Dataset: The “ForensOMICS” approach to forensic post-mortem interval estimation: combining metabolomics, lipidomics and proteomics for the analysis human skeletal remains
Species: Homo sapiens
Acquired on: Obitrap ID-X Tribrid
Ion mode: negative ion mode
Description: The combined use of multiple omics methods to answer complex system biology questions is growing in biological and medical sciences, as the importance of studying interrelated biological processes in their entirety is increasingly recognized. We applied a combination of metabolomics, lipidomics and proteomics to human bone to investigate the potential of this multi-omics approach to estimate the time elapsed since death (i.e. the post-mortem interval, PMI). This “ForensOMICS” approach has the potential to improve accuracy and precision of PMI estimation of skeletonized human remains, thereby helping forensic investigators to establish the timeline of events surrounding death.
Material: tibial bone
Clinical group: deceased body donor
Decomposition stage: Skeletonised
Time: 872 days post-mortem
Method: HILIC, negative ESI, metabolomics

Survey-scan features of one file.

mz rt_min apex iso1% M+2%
552.461 6.13 6.5e4 26 -
650.866 6.13 4.8e4 - -
594.464 6.14 1.3e5 - -
738.505 6.14 1.0e5 49 -
545.455 6.14 6.3e4 46 -
362.939 6.14 5.7e4 - -
726.610 6.14 4.4e4 - -
604.493 6.15 2.4e5 34 -
1066.208 6.15 1.7e5 76 60
1065.207 6.15 1.6e5 - -
621.482 6.15 1.4e5 47 13
1019.217 6.15 8.0e4 - -
718.469 6.15 6.8e4 51 -
510.879 6.17 5.4e4 - -
452.921 6.18 1.5e5 - -
588.895 6.18 8.6e4 - -
706.597 6.21 2.2e5 50 16
559.344 6.21 1.9e5 - -
540.461 6.21 1.4e5 37 -
631.539 6.21 8.3e4 50 21
820.573 6.21 5.8e4 78 -
650.367 6.21 5.1e4 - -
621.511 6.21 4.2e4 - -
607.528 6.22 1.7e5 44 -
696.567 6.22 1.5e5 62 36
384.933 6.22 1.5e5 9 -
723.587 6.22 1.1e5 47 -
581.513 6.22 9.6e4 41 -
530.433 6.22 7.5e4 44 31
745.519 6.22 7.3e4 49 24
648.529 6.22 6.4e4 40 -
378.916 6.23 1.5e5 - -
442.892 6.23 5.9e4 - -
654.438 6.23 4.2e4 39 -
603.497 6.25 8.6e4 - -
439.282 6.26 9.3e4 30 34
521.456 6.26 7.5e4 - -
858.607 6.26 7.4e4 - -
689.428 6.26 5.5e4 43 -
1006.833 6.27 9.5e4 45 -
694.596 6.27 5.4e4 69 -
757.416 6.27 4.1e4 57 -
825.403 6.27 4.1e4 - -
627.458 6.27 2.3e5 41 9
695.445 6.27 1.3e5 43 18
595.448 6.27 8.9e4 53 -
735.563 6.27 5.2e4 41 -
481.329 6.28 2.1e5 - -
963.783 6.28 7.5e4 - -
1005.830 6.29 1.1e5 - -
730.327 6.30 7.8e4 - -
607.483 6.30 5.9e4 - -
893.744 6.30 5.6e4 - -
726.384 6.31 7.2e4 - -
656.524 6.31 6.6e4 - -
649.371 6.32 4.6e4 - -
466.301 6.33 7.5e4 - -
606.322 6.33 5.5e4 - -
1103.246 6.34 4.1e4 69 -
483.326 6.35 8.7e4 - -
601.443 6.35 7.5e4 40 -
669.430 6.35 5.2e4 53 -
860.606 6.36 5.9e4 80 -
556.448 6.36 4.7e4 - -
1110.573 6.36 4.5e4 - -
974.599 6.37 3.0e5 54 18
896.584 6.37 1.2e5 50 43
873.666 6.37 9.1e4 62 18
566.477 6.37 8.9e4 45 -
979.814 6.37 8.5e4 58 30
865.728 6.37 8.5e4 76 27
1042.586 6.37 8.3e4 60 27
482.331 6.37 7.4e4 - -
586.458 6.37 4.3e4 56 -
727.387 6.37 4.2e4 - -
937.768 6.37 4.1e4 67 -
545.313 6.37 4.1e4 - -
579.461 6.38 2.9e5 37 11
579.497 6.39 5.3e4 - -
718.506 6.39 4.6e4 - -
596.487 6.40 9.2e4 40 -
869.684 6.40 8.5e4 54 -
889.710 6.41 8.0e4 54 -
1081.481 6.41 5.4e4 57 -
951.524 6.42 3.3e5 43 -
616.350 6.42 2.6e5 51 22
946.510 6.42 1.1e5 32 -
807.521 6.42 9.0e4 42 -
889.493 6.42 6.0e4 - -
439.352 6.42 5.2e4 - -
1009.482 6.42 4.2e4 - -
1173.756 6.43 3.2e5 87 -
805.521 6.43 2.1e5 - -
657.555 6.43 1.7e5 46 -
576.469 6.43 1.3e5 - -
753.376 6.43 1.1e5 - -
1013.494 6.43 1.1e5 - -
741.818 6.43 1.1e5 - -
511.174 6.43 8.7e4 31 -
586.503 6.43 7.4e4 35 -
